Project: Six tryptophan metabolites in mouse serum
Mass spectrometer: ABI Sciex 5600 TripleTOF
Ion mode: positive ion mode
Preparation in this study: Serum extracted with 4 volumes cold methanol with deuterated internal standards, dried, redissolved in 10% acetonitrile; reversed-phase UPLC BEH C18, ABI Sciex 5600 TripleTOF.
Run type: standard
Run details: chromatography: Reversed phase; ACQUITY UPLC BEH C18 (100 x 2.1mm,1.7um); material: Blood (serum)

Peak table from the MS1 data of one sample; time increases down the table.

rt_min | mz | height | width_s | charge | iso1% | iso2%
3.76 | 146.0593 | 2.9e2 | 8 | - | - | -
3.76 | 157.0825 | 2.2e2 | 10 | - | - | -
3.76 | 332.0946 | 1.2e2 | 28 | - | - | -
3.76 | 228.0840 | 8.5e1 | 26 | - | - | -
3.76 | 237.1469 | 5.6e1 | 34 | - | - | -
3.80 | 160.0392 | 3.3e2 | 10 | - | - | -
3.80 | 228.0268 | 3.2e2 | 10 | - | - | -
3.80 | 132.0445 | 1.4e2 | 13 | - | - | -
3.80 | 184.0576 | 1.2e2 | 16 | - | - | -
3.80 | 336.1327 | 1.1e2 | 34 | - | - | -
3.80 | 178.0498 | 7.2e1 | 16 | - | - | -
3.80 | 279.1570 | 6.4e1 | 21 | - | - | -
3.80 | 181.9268 | 4.4e1 | 23 | - | - | -
3.80 | 292.1032 | 4.4e1 | 16 | - | - | -
3.80 | 80.9472 | 3.5e1 | 28 | - | - | -
3.84 | 327.0784 | 1.0e2 | 13 | - | - | -
3.84 | 361.2344 | 9.5e1 | 78 | - | - | -
3.84 | 195.0999 | 9.2e1 | 8 | - | - | -
3.84 | 187.0706 | 7.9e1 | 18 | - | - | -
3.84 | 191.1073 | 7.7e1 | 13 | - | - | -
3.84 | 274.0931 | 6.7e1 | 73 | - | - | -
3.84 | 187.9234 | 6.3e1 | 26 | - | - | -
3.84 | 153.0537 | 5.2e1 | 26 | - | - | -
3.84 | 293.1135 | 5.2e1 | 21 | - | - | -
3.84 | 138.9736 | 4.8e1 | 49 | - | - | -
3.89 | 202.0463 | 5.0e1 | 23 | - | - | -
3.89 | 118.9400 | 3.1e1 | 18 | - | - | -
3.93 | 126.9622 | 8.3e1 | 23 | - | - | -
3.93 | 172.9566 | 6.3e1 | 34 | - | - | -
3.93 | 313.9064 | 4.4e1 | 26 | - | - | -
3.93 | 331.2080 | 3.7e1 | 26 | - | - | -
3.93 | 135.9251 | 3.4e1 | 26 | - | - | -
3.97 | 261.1318 | 4.3e2 | 21 | - | - | -
3.97 | 284.2067 | 2.2e2 | 18 | - | - | -
3.97 | 171.0985 | 6.2e1 | 67 | - | - | -
3.97 | 136.1105 | 4.4e1 | 36 | - | - | -
3.97 | 95.9522 | 2.5e1 | 28 | - | - | -
4.02 | 177.0910 | 9.2e1 | 26 | - | - | -
4.02 | 183.0738 | 7.5e1 | 16 | - | - | -
4.02 | 209.9474 | 3.9e1 | 18 | - | - | -
